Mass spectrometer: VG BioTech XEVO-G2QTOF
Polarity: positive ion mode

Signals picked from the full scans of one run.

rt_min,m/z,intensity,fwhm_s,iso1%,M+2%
9.03,160.097,1.9e2,2,-,-
9.04,281.242,1.7e2,1,-,-
9.04,149.932,1.5e2,1,-,-
9.04,147.934,1.1e2,2,-,-
9.04,224.167,3.0e2,3,-,-
9.04,140.995,1.6e2,2,-,-
9.04,106.084,1.4e2,2,-,-
9.05,163.039,3.3e2,3,-,-
9.05,142.122,2.8e2,2,-,-
9.05,190.960,1.7e2,1,-,-
9.05,156.988,1.6e2,1,-,-
9.05,284.905,1.4e2,2,-,-
9.06,110.023,1.5e2,2,-,-
9.06,171.149,2.1e2,1,-,-
9.06,158.984,1.2e2,2,-,-
9.07,158.002,2.0e2,1,-,-
9.07,147.932,1.4e2,9,-,-
9.07,188.956,1.3e2,2,-,-
9.07,142.124,1.9e2,2,-,-
9.07,223.988,1.9e2,3,-,-
9.07,188.959,1.6e2,6,-,-
9.07,165.983,1.3e2,4,-,-
9.08,335.200,1.4e2,2,-,-
9.08,186.978,1.4e2,1,-,-
9.08,158.960,2.2e2,2,-,-
9.08,102.033,1.1e2,1,-,-
9.09,158.964,1.7e2,4,-,-
9.09,160.094,1.2e2,3,-,-
9.09,284.329,3.7e2,3,13,-
9.10,478.292,3.9e2,2,-,-
9.10,186.983,3.6e2,1,-,-
9.10,156.991,2.2e2,2,-,-
9.10,131.534,1.4e2,3,-,-
9.10,355.100,1.2e2,3,-,-
9.14,176.091,1.4e2,4,-,-
9.14,195.992,1.8e2,3,-,-
9.14,284.910,1.5e2,3,-,-
9.15,163.037,4.2e2,10,-,-
9.15,279.232,2.2e2,2,-,-
9.15,140.997,1.9e2,3,-,-
9.15,148.059,1.4e2,1,-,-
9.16,224.165,4.2e2,8,-,-
9.16,128.108,1.2e2,6,-,-
9.16,151.036,1.2e2,1,-,-
9.16,255.236,1.5e2,3,-,-
9.16,130.007,1.4e2,1,-,-
9.17,158.964,1.8e2,1,-,-
9.17,281.251,1.9e2,2,-,-
9.18,279.227,1.4e2,7,-,-
9.18,158.002,2.3e2,3,-,-
9.19,521.351,1.7e2,1,-,-
9.19,149.929,1.8e2,3,-,-
9.19,449.119,1.2e2,1,-,-
9.20,141.981,2.5e2,1,-,-
9.20,140.995,2.0e2,3,-,-
9.20,110.020,1.9e2,3,-,-
9.20,153.127,1.8e2,3,-,-
9.20,223.988,1.4e2,2,-,-
9.20,94.042,1.2e2,1,-,-
9.20,329.253,1.1e2,2,-,-
9.21,130.009,1.3e2,3,-,-
9.21,353.209,1.2e2,3,-,-
9.21,113.015,2.2e2,5,-,-
9.21,94.044,1.5e2,1,-,-
9.21,171.148,1.4e2,1,-,-
9.21,226.182,1.1e2,1,-,-
9.22,224.159,3.3e2,2,-,-
9.22,297.241,1.4e2,4,-,-
9.22,240.162,1.2e2,2,-,-
9.22,279.235,2.1e2,2,-,-
9.23,355.101,1.2e2,1,-,-
9.23,186.982,3.2e2,8,-,-
9.23,147.927,1.3e2,1,-,-
9.23,158.960,2.1e2,5,-,-
9.23,140.998,1.9e2,3,-,-
9.24,139.985,3.5e2,7,-,-
9.24,141.984,2.5e2,7,-,-
9.24,190.957,1.6e2,2,-,-
9.24,188.956,1.4e2,6,-,-
9.24,132.534,1.3e2,1,-,-
9.25,131.533,2.7e2,3,-,-
9.25,284.328,1.7e2,2,-,-
9.25,449.100,1.4e2,6,-,-
9.25,284.910,1.2e2,1,-,-
9.25,171.148,1.1e2,1,-,-
9.26,130.010,1.3e2,1,-,-
9.26,156.986,1.3e2,2,-,-
9.26,142.123,2.8e2,4,-,-
9.26,163.045,1.9e2,2,-,-
9.26,182.958,1.2e2,5,-,-
9.27,279.226,1.5e2,5,-,-
9.27,156.998,1.4e2,2,-,-
9.27,199.171,1.5e2,3,-,-
9.27,106.086,1.3e2,3,-,-
9.27,109.521,1.1e2,4,-,-
9.28,156.991,2.2e2,8,-,-
9.28,223.983,2.1e2,2,-,-
9.30,91.503,2.9e2,3,-,-
9.30,195.993,1.6e2,4,-,-
9.30,158.988,1.6e2,3,-,-
9.31,163.036,3.8e2,5,-,-
9.31,113.017,2.8e2,6,-,-
9.31,112.519,2.5e2,5,-,-
9.31,281.243,1.5e2,3,-,-
9.31,160.100,1.2e2,5,-,-
9.32,176.091,1.4e2,1,-,-
9.32,284.905,1.2e2,1,-,-
9.32,312.256,1.5e2,2,-,-
9.32,94.043,1.4e2,2,-,-
9.32,449.113,1.4e2,5,-,-
9.32,158.962,2.2e2,5,-,-
9.32,188.958,1.9e2,1,-,-
9.32,465.259,1.4e2,1,-,-
9.33,520.335,3.1e2,2,-,-
9.33,147.932,2.3e2,2,-,-
9.33,110.021,1.8e2,2,-,-
9.34,326.374,2.5e2,3,-,-
9.34,255.231,1.7e2,4,-,-
9.34,110.017,1.8e2,1,-,-
9.34,140.996,1.7e2,5,-,-
9.34,223.991,1.7e2,3,-,-
9.34,186.988,1.1e2,2,-,-
9.34,91.504,2.5e2,2,-,-
9.34,326.387,2.3e2,3,-,-
9.34,130.049,2.3e2,2,-,-
9.35,312.264,1.2e2,3,-,-
9.35,182.958,1.2e2,2,-,-
9.35,355.098,1.2e2,3,-,-
9.35,521.348,1.1e2,2,-,-
9.36,186.979,3.2e2,3,-,-
9.36,104.106,1.4e2,2,-,-
9.36,171.150,1.2e2,2,-,-
9.37,148.058,1.5e2,3,-,-
9.37,94.046,1.5e2,2,-,-
9.38,255.233,1.8e2,2,-,-
9.38,149.930,1.2e2,3,-,-
9.38,355.102,1.8e2,1,-,-
9.38,297.240,1.3e2,1,-,-
9.38,326.380,2.5e2,1,-,-
9.38,131.532,1.3e2,1,-,-
9.39,279.224,1.2e2,2,-,-
9.39,281.243,1.3e2,7,-,-
9.40,91.502,3.3e2,1,-,-
9.40,151.036,1.6e2,1,-,-
9.40,153.124,1.3e2,2,-,-
9.40,131.530,1.5e2,2,-,-
9.41,99.511,1.6e2,4,-,-
9.41,223.987,2.4e2,2,-,-
9.41,290.613,1.2e2,1,-,-
9.41,148.059,1.2e2,2,-,-
9.42,147.931,1.8e2,7,-,-
9.42,130.046,1.6e2,2,-,-
9.42,281.251,1.6e2,2,-,-
9.42,190.956,1.4e2,2,-,-
9.42,158.002,1.1e2,2,-,-
9.43,449.102,1.6e2,2,-,-
9.43,188.956,2.0e2,4,-,-
9.43,190.960,1.5e2,3,-,-
9.44,223.995,2.0e2,1,-,-
9.44,195.993,1.5e2,3,-,-
9.44,279.237,1.3e2,1,-,-
9.45,160.097,1.2e2,4,-,-
9.45,110.017,1.2e2,3,-,-
9.45,113.016,4.0e2,3,-,-
9.45,149.931,1.4e2,3,-,-
9.45,182.964,1.4e2,3,-,-
9.45,141.980,1.2e2,2,-,-
9.45,160.982,1.3e2,5,-,-
9.48,130.049,2.6e2,3,-,-
9.48,281.248,1.8e2,4,-,-
9.48,284.912,1.6e2,6,-,-
9.48,281.253,1.9e2,4,-,-
9.49,94.044,1.8e2,6,-,-
9.49,158.006,1.2e2,4,-,-
9.49,176.094,1.2e2,3,-,-
9.49,142.116,1.7e2,3,-,-
9.49,355.108,1.2e2,3,-,-
9.50,131.533,1.9e2,5,-,-
9.50,115.962,1.2e2,3,-,-
9.50,91.503,2.7e2,4,-,-
9.50,279.229,2.5e2,5,-,-
9.50,141.979,1.4e2,1,-,-
9.50,110.022,1.2e2,1,-,-
9.51,186.979,3.4e2,8,-,-
9.51,256.912,1.8e2,2,-,-
9.51,188.958,1.7e2,2,-,-
9.51,279.234,3.2e2,1,-,-
9.51,223.990,2.2e2,6,-,-
9.51,158.961,2.1e2,2,-,-
9.51,112.518,2.9e2,9,-,-
9.51,163.041,2.7e2,2,-,-
9.52,90.509,2.3e2,1,-,-
9.52,297.241,1.8e2,2,-,-
9.52,142.990,1.3e2,5,-,-
9.52,151.034,1.8e2,1,-,-
9.52,154.965,1.4e2,2,-,-
9.53,158.004,2.4e2,1,-,-
9.53,188.955,2.2e2,1,-,-
9.53,130.046,2.1e2,2,-,-
9.53,224.162,4.0e2,5,-,-
